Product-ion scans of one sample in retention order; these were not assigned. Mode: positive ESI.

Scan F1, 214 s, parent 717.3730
715.379 100
717.375 31
591.626 11
239.127 10
166.089 9
227.080 9
650.318 9
672.366 9
450.238 9
141.064 9
249.130 9
553.210 8
187.084 8
313.173 8
317.191 8
184.072 8
629.436 8
601.809 8
120.082 8
174.969 8
463.278 8
658.382 8

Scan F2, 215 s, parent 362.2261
133.087 100
102.068 69
124.082 51
177.113 20
111.073 14
247.010 12
155.100 12
146.095 11
300.892 8
320.904 7
159.104 7
229.006 6
250.911 6
319.908 5
267.120 5
280.122 5
251.984 5
196.069 5
266.904 5
297.889 5
360.193 5
142.093 4

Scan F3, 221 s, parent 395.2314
133.086 100
221.142 61
177.113 50
338.919 48
296.924 36
241.917 35
102.961 34
143.069 34
316.351 32
326.912 32
129.107 31
157.139 31
168.111 31
206.132 31
254.137 31
354.191 31
272.882 30
334.895 30
336.892 30
166.092 29
287.144 29
344.911 28

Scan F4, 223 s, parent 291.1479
218.102 100
277.098 92
207.055 88
259.188 86
251.087 80
260.188 77
196.090 64
233.073 64
117.997 59
234.953 59
139.035 56
225.067 54
240.113 54
212.921 52
245.073 38
168.938 38
175.127 38
139.056 37
241.952 37
264.129 37
227.102 36
248.945 36

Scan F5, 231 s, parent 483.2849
166.091 100
133.087 92
144.078 57
177.115 34
221.139 33
188.105 21
331.174 11
483.285 11
155.100 11
309.188 9
210.115 8
124.079 8
146.096 8
131.073 7
134.089 7
266.172 6
479.245 6
222.141 6
111.072 5
232.135 5
415.886 5
245.147 5

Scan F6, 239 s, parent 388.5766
133.088 100
102.069 75
124.082 50
177.114 24
146.094 8
131.072 8
134.091 6
111.073 6
155.102 5
174.075 3
117.092 3
221.141 3
137.064 3
115.076 2
283.183 2
159.101 2
132.074 2
143.071 2
125.087 2
168.107 2
195.124 2
175.100 2

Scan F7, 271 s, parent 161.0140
97.996 100
114.954 61
101.948 55
122.020 54
107.052 51
140.961 48
116.932 47
146.082 45
152.951 43
122.950 41
127.014 40
134.942 38
118.017 37
124.974 20

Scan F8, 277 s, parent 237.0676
161.013 100
115.006 69
179.026 65
151.030 50
146.932 48
213.922 47
198.910 42
198.933 41
156.967 41
197.034 41
203.921 41
161.033 40
167.024 40
176.982 39
182.929 39
112.993 39
216.942 39
120.953 37
191.945 37
140.958 36
177.991 36
152.973 35

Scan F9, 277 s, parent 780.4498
133.089 100
177.116 90
232.126 63
166.093 57
131.074 52
254.147 51
188.106 50
117.092 47
178.116 44
212.136 35
212.110 35
325.927 33
636.295 33
320.684 32
397.226 32
304.170 32
306.173 32
134.088 31
292.912 30
353.228 30
144.075 29
221.140 29

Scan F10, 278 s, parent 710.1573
133.087 100
298.174 70
166.092 63
309.175 59
254.147 58
144.080 53
703.914 51
188.105 49
565.396 44
315.167 40
221.139 39
235.795 38
157.081 36
219.108 35
331.835 35
221.118 35
295.165 34
479.245 33
221.794 32
265.152 31
177.107 30
233.790 30

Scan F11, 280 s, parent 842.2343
254.146 100
177.117 95
221.142 77
309.172 72
351.884 56
368.723 52
210.123 51
287.180 50
275.141 48
199.129 46
166.089 46
399.237 46
124.084 45
233.787 45
311.169 44
232.133 43
301.852 43
322.190 43
397.485 42
133.089 42
290.167 42
144.078 40

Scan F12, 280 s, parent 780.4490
780.449 100
309.192 51
265.170 51
177.115 40
133.086 38
547.305 38
214.117 37
199.131 35
498.247 35
113.025 32
254.153 31
287.184 30
777.983 30
277.156 29
450.744 29
232.141 28
690.784 28
276.159 27
178.121 26
574.361 26
581.067 26
749.601 26

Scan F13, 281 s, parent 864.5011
177.111 100
733.754 76
221.139 65
401.966 62
155.105 58
672.097 56
363.207 54
814.651 54
117.088 53
166.093 53
323.843 53
176.105 50
339.195 48
309.189 47
419.265 47
598.787 47
131.070 46
235.168 46
791.299 45
280.179 44
168.109 43
312.850 42

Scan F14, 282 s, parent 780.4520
221.141 100
780.445 91
265.165 85
133.088 81
254.150 80
146.098 67
243.155 59
429.189 58
353.227 56
286.173 54
199.093 53
134.090 48
177.114 48
175.093 46
133.110 45
168.109 45
189.112 45
222.140 45
663.421 43
770.406 42
155.100 41
199.124 41

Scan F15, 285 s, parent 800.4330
229.158 100
133.086 63
177.114 51
188.105 23
232.131 23
309.183 20
221.141 20
155.100 19
166.093 19
210.118 17
168.108 14
235.793 13
243.146 13
361.184 12
571.326 12
175.099 12
199.128 12
458.242 12
178.120 12
265.166 12
199.095 11
254.145 11

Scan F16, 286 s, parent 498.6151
102.067 100
166.091 81
124.081 74
232.129 64
177.115 61
133.088 58
221.138 44
168.108 35
144.073 34
188.105 33
481.264 31
233.071 30
277.099 30
254.148 30
225.120 26
454.237 26
192.104 24
175.095 23
229.100 23
131.062 22
307.668 22
459.913 22

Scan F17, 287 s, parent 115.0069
96.996 100
98.980 50
115.003 50
111.967 44

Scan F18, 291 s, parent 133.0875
116.933 100
133.087 60
115.969 58
97.957 57
106.964 57
113.994 41
114.997 28
125.989 27

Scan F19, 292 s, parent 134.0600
116.932 100
121.091 85
124.977 30
114.048 28
115.005 27
120.084 27
107.083 25
122.000 25
117.965 22
96.036 21
113.964 21
128.986 18
120.943 17
108.999 16
119.921 15

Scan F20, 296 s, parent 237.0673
161.013 100
115.007 48
158.972 41
140.964 38
133.020 31
203.955 20
150.959 20
103.056 19
156.977 19
200.933 18
120.010 18
136.940 18
198.995 18
131.002 17
178.993 17
116.013 17
155.063 17
96.998 16
198.922 16
220.090 16
152.955 16
210.940 16

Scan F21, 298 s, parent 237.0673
115.009 100
161.012 94
101.948 79
179.023 71
158.972 62
120.955 58
140.961 54
199.011 50
133.018 48
212.919 44
151.031 40
174.973 39
167.913 37
98.989 36
192.946 32
152.951 32
160.979 32
96.995 31
234.957 31
200.925 30
211.994 30
134.025 29

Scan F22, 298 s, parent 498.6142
144.078 100
177.114 70
210.115 66
124.083 65
166.092 60
133.086 55
254.159 50
496.607 47
379.455 42
188.101 36
390.861 36
434.889 34
184.072 34
412.338 33
102.071 32
284.103 32
401.858 32
249.136 32
380.852 32
428.892 32
382.014 31
418.834 31

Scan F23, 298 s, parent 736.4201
133.087 100
256.162 71
234.155 70
188.103 65
309.199 63
134.091 62
227.140 60
287.181 60
102.066 59
155.103 59
212.130 59
118.097 58
725.440 58
177.115 57
117.093 57
245.129 57
623.882 56
191.768 55
215.865 55
221.139 55
189.772 54
298.676 54

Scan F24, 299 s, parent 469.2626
124.082 100
133.088 91
326.955 45
467.251 41
467.747 41
332.902 39
175.086 39
144.083 38
166.088 37
376.924 37
295.893 35
363.958 35
429.351 35
147.101 34
284.144 34
190.122 33
354.858 33
333.894 32
131.074 32
271.981 32
221.143 31
294.884 31

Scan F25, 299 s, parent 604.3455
604.345 100
144.078 56
133.090 54
221.137 46
102.066 45
166.094 41
177.116 36
505.848 32
533.146 30
199.127 30
210.119 29
188.108 29
557.304 29
220.865 27
276.156 27
165.093 26
155.092 26
593.825 26
568.647 25
491.262 25
253.136 25
264.126 25

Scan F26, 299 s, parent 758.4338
758.441 100
212.104 80
548.786 61
236.136 59
143.069 57
206.781 57
292.906 55
213.163 55
221.152 55
553.805 55
636.866 55
251.154 54
367.719 54
264.919 52
428.703 50
607.443 49
630.745 49
254.145 48
678.728 48
725.690 48
175.116 47
222.147 47

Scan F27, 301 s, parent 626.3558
146.096 100
188.102 96
144.079 90
626.354 90
221.140 81
177.116 80
601.664 63
205.775 63
190.101 60
508.328 60
375.893 59
417.962 58
263.124 57
494.819 52
168.109 51
276.154 50
495.820 50
493.306 47
251.132 47
280.149 47
507.266 47
236.133 46

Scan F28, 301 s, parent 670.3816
670.381 100
255.147 92
265.172 65
254.142 61
133.088 59
562.805 58
586.000 58
123.068 54
556.680 52
357.212 52
567.816 49
131.056 48
144.076 46
115.088 45
303.154 45
124.083 43
484.278 43
188.101 42
190.120 42
236.130 42
120.084 41
357.250 41

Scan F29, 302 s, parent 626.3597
626.353 100
133.086 77
144.078 77
199.129 60
572.759 42
221.140 33
276.165 31
178.118 30
256.790 30
146.098 29
210.114 29
224.130 29
265.152 29
427.657 28
155.098 28
134.092 28
177.092 27
243.162 27
166.090 26
124.079 26
206.776 26
232.128 26

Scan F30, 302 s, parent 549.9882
144.077 100
133.086 82
168.104 80
210.117 76
166.092 67
177.112 55
143.074 46
276.153 46
124.087 45
206.781 43
254.147 42
175.098 42
315.154 42
219.108 41
188.101 40
102.045 39
164.097 39
527.541 39
193.107 38
519.495 38
498.505 37
533.610 37

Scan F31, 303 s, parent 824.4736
824.477 100
139.084 99
668.033 96
524.624 86
759.930 86
726.231 84
234.125 83
640.273 82
173.126 81
188.103 78
393.721 78
211.122 74
822.013 74
676.692 73
133.089 70
417.141 69
662.228 69
120.082 68
136.082 68
723.643 68
221.143 66
266.173 66

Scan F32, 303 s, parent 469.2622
469.259 100
144.078 54
177.113 53
133.083 44
356.885 35
352.216 34
137.065 33
146.094 33
285.137 31
386.876 29
166.087 28
120.049 27
188.103 27
102.065 27
262.124 26
382.185 26
415.371 26
381.804 25
357.438 25
218.120 25
175.085 24
233.921 24

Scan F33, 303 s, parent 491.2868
133.091 100
144.077 92
177.116 91
232.130 87
131.067 73
188.105 66
210.122 59
417.092 59
166.089 57
474.572 57
469.269 56
387.863 55
262.134 54
102.065 53
147.102 52
421.849 50
320.891 48
448.175 48
134.092 47
234.067 45
388.902 45
366.857 45

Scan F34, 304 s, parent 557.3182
518.511 100
166.089 79
177.117 59
133.086 53
498.502 53
557.323 48
507.499 47
144.078 47
192.107 42
155.100 41
226.125 40
178.121 37
259.954 37
146.095 36
495.829 36
555.308 36
221.147 35
265.166 35
519.026 34
232.135 34
458.207 34
254.159 33

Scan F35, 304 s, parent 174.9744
116.934 100
174.978 95
160.117 56
107.964 52
122.950 52
132.003 50
132.067 48
115.003 42
152.064 41
138.955 40
156.962 38
113.099 36
159.096 30
158.963 29
140.970 27
168.930 25
172.971 25

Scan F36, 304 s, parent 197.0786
138.952 100
174.976 63
156.964 61
140.962 39
168.967 37
158.975 31
167.091 26
149.133 23
175.976 23
122.949 20
153.972 20
139.015 19
120.950 18
123.029 18
116.934 18
118.922 18
105.945 17
194.911 17
139.954 16
134.942 16
157.121 16
194.992 15

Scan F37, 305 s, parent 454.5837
356.870 100
133.092 94
434.881 89
287.934 86
155.097 79
375.889 79
186.059 78
379.885 78
190.123 73
388.894 73
357.875 72
336.831 70
437.267 70
390.958 69
223.094 65
452.920 64
210.120 63
371.893 63
439.250 63
353.884 62
401.236 62
350.019 58

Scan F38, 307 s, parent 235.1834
158.970 100
161.017 80
179.026 76
217.926 61
174.951 57
153.969 52
125.937 50
156.914 47
158.948 46
212.919 46
151.027 44
107.075 42
112.991 42
122.949 42
138.964 41
133.064 41
146.958 40
194.950 40
101.951 38
173.936 38
198.919 38
164.963 37

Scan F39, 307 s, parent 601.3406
166.092 100
232.129 61
178.116 51
133.086 45
134.088 38
199.110 36
221.138 35
122.066 34
456.263 33
168.108 32
175.089 32
285.803 32
455.370 32
193.115 32
251.814 29
534.751 29
537.234 29
177.116 29
339.679 29
496.804 29
532.025 28
412.399 27

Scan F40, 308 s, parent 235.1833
176.980 100
158.978 82
134.942 70
189.956 70
115.006 55
147.084 53
150.930 53
140.961 51
154.966 51
173.932 51
201.945 51
161.009 50
185.904 50
193.943 50
199.928 50
200.922 50
156.033 48
169.042 47
218.955 47
122.952 45
162.095 45
216.926 42

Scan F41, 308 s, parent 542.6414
542.637 100
498.495 81
144.077 58
188.106 54
122.062 51
166.094 48
507.507 44
133.087 44
298.171 42
221.137 33
303.889 30
221.118 28
464.886 27
177.109 25
509.662 25
197.096 25
381.858 25
397.839 25
155.100 24
210.113 24
291.154 24
184.988 24

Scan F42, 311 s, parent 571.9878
166.092 100
210.118 96
144.078 78
133.089 69
235.800 38
550.802 37
399.364 36
117.091 33
387.867 32
533.932 32
486.308 32
507.813 32
188.103 31
418.854 31
177.114 31
480.497 31
155.102 31
199.121 30
254.137 29
265.173 29
375.229 29
404.804 29

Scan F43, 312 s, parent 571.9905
276.165 100
166.093 86
188.105 71
133.089 66
442.886 45
149.089 40
380.871 40
117.095 38
235.788 38
295.142 37
466.793 37
131.072 37
146.093 37
459.875 37
389.857 35
471.245 35
144.078 34
155.100 34
567.314 34
93.043 33
221.149 32
396.371 32

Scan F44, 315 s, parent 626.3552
626.348 100
133.087 69
131.070 56
309.189 38
480.820 36
348.665 36
191.773 34
471.247 34
188.098 33
272.829 33
188.120 33
166.094 32
612.368 32
427.212 32
450.242 31
590.634 31
155.105 30
561.800 30
588.816 30
623.847 30
199.084 29
240.144 28

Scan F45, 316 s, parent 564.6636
144.080 100
188.103 99
254.140 93
133.086 88
177.116 76
232.123 69
221.824 65
548.968 62
542.979 61
152.063 59
455.808 59
175.087 57
210.119 55
161.047 53
257.821 53
405.841 52
511.344 52
561.329 52
166.092 51
199.133 51
370.876 51
540.635 51

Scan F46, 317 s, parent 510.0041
166.091 100
390.896 81
434.877 66
254.154 59
144.076 58
236.075 57
188.109 52
103.069 51
375.191 51
236.136 49
179.142 49
457.965 49
479.267 47
353.064 45
408.033 45
178.118 44
210.117 44
232.132 43
102.068 43
385.882 43
133.085 42
334.964 42

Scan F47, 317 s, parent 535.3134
166.089 100
188.110 61
518.603 54
133.088 49
405.380 43
221.119 42
197.090 39
221.142 38
111.070 36
155.098 36
518.950 36
144.078 36
254.150 35
276.158 35
393.224 35
309.182 34
482.860 34
210.117 33
453.520 33
457.330 33
211.117 32
521.892 32

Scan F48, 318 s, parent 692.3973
692.397 100
254.150 54
177.115 44
124.083 35
495.302 33
212.113 32
253.144 31
268.768 31
552.284 31
581.307 31
331.176 30
393.231 30
635.021 30
689.905 29
158.093 28
478.827 28
168.110 27
452.470 27
637.853 26
249.096 25
422.904 25
581.038 25

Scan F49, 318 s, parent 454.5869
177.112 100
174.075 76
413.286 74
247.158 72
133.087 68
332.176 68
188.109 60
387.354 60
393.832 59
254.159 58
452.936 58
370.889 57
198.078 56
236.127 56
360.375 56
350.161 54
378.873 54
144.081 53
166.091 53
294.980 53
452.902 52
270.919 50

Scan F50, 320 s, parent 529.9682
527.968 100
133.086 61
528.293 46
155.112 40
210.113 40
425.134 37
471.794 36
488.812 33
137.068 32
528.071 32
472.499 32
177.111 30
102.069 30
355.177 30
488.927 29
188.101 28
221.140 28
124.086 27
131.074 26
144.070 26
175.093 26
448.006 26

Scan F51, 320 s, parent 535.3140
188.105 100
166.090 69
177.112 50
254.141 41
202.780 40
471.798 39
511.942 39
192.101 39
124.084 38
160.102 38
261.110 38
144.078 38
210.132 38
133.087 36
448.942 35
398.848 35
168.106 33
221.150 33
433.521 33
232.132 32
212.136 32
437.521 32

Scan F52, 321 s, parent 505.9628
133.087 100
188.103 76
144.079 72
166.091 62
254.145 62
346.832 47
369.955 43
202.123 42
387.867 42
157.086 40
375.202 40
220.939 39
393.871 39
146.094 38
177.116 38
483.940 38
474.573 37
204.777 37
427.836 37
417.816 36
201.100 36
329.273 36

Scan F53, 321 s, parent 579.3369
144.078 100
188.103 92
133.085 63
177.114 62
276.153 45
455.489 43
166.093 39
206.784 39
298.680 39
454.492 38
513.962 38
441.300 37
199.098 36
210.119 36
178.126 34
349.178 33
493.704 32
536.768 32
331.676 31
398.252 30
439.817 30
485.886 29

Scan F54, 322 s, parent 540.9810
133.088 100
177.114 98
451.499 90
507.507 86
498.507 80
166.091 76
144.078 69
519.009 60
424.488 59
480.497 57
388.894 56
538.795 56
499.006 46
490.010 42
155.102 39
192.093 39
457.347 39
396.332 38
442.490 38
507.991 38
411.324 37
175.082 37

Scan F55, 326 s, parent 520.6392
437.195 100
177.116 75
498.506 75
191.769 70
480.492 70
188.103 66
460.844 58
469.264 50
133.085 50
124.079 48
414.844 47
499.002 46
258.099 45
146.070 44
270.804 43
482.895 42
442.491 42
485.281 41
359.416 40
438.087 39
489.992 39
479.350 38

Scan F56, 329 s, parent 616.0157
133.089 100
144.080 65
188.104 59
210.119 58
89.059 44
166.091 44
102.068 42
146.072 38
211.130 36
533.794 35
487.304 34
177.114 33
235.796 33
279.826 33
180.105 33
616.023 33
517.111 32
232.128 31
420.236 31
565.254 31
582.834 30
124.086 29

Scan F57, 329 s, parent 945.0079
945.003 100
370.230 42
159.083 34
942.455 33
807.804 32
899.737 32
695.836 32
853.642 30
869.625 30
881.161 29
366.129 28
827.620 28
741.770 27
204.140 26
429.305 26
892.100 25
201.131 25
618.341 22
758.548 21
867.620 21
829.665 20
835.603 20

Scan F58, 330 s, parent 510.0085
210.120 100
166.093 90
378.180 61
191.772 56
265.149 54
254.142 52
221.122 51
232.132 51
437.221 50
441.739 50
124.046 50
117.065 49
235.800 48
383.112 48
437.342 48
437.837 48
484.260 48
390.230 47
131.067 47
482.269 47
249.111 46
447.299 45

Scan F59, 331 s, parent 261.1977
261.199 100
236.949 51
218.938 27
200.929 26
205.139 25
214.960 16
248.942 16
231.977 15
201.928 14
162.008 13
199.009 13
232.943 13
240.940 13
188.981 13
254.960 13
191.941 13
121.982 13
229.040 13
193.948 12
223.954 12
170.966 12
162.939 12

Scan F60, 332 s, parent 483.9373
483.934 100
166.091 71
144.078 61
210.123 59
445.252 54
346.869 50
146.098 48
428.818 48
254.145 45
398.836 45
102.067 40
294.915 40
379.811 40
146.065 39
369.369 39
366.865 38
481.919 38
134.092 38
397.029 38
480.772 36
262.179 36
362.388 36

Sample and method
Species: Homo sapiens
MS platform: maXis
Preparation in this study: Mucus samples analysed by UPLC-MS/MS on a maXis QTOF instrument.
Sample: material: sinus mucus
Data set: CF sinusitis samples
Tags: cystic fibrosis, sinusitis, sputum
Accession: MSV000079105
